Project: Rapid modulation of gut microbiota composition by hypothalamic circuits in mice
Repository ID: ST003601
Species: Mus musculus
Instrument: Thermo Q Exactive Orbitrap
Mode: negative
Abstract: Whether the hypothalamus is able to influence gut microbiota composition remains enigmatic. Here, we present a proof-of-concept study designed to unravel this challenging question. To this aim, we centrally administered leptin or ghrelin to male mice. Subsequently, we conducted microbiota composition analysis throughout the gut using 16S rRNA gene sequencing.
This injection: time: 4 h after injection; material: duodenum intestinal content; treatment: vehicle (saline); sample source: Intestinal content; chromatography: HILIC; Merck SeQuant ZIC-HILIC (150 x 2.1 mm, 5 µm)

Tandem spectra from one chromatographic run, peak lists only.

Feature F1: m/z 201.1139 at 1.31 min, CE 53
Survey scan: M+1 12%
91.9917 100
139.1149 97
201.1155 72
146.0974 55
58.0367 42

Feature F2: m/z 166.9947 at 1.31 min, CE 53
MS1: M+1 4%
68.9958 100
91.9898 18
143.9078 17
99.1005 17
117.0662 16
56.0111 14

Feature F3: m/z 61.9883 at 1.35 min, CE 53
61.9883 100

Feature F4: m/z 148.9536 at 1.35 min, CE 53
79.9578 100
148.9537 40
98.9567 13
103.0415 11
57.0345 8
101.0253 7
93.1072 5
66.0526 5
63.9506 5

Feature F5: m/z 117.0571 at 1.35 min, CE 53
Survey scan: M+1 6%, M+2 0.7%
117.0572 100
71.0504 76

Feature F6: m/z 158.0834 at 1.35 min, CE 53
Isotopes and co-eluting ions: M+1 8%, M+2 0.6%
74.0250 100
158.0835 32
114.0938 10
116.0731 8

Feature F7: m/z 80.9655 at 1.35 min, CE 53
80.9656 100

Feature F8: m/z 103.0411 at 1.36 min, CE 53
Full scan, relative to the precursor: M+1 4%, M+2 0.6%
103.0413 100
57.0345 88
61.9883 4

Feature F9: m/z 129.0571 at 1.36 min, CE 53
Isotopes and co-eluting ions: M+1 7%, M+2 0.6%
116.5524 100
77.9544 99

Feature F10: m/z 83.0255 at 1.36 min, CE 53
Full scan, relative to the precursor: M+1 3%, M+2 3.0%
83.0256 100
62.9127 4
51.0520 2

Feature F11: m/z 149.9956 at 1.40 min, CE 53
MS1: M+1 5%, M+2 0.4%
149.9957 100
106.0063 48
91.9909 20
79.0584 16

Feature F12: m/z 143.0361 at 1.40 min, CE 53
91.9921 100
140.9261 69
114.9495 64
51.0395 56
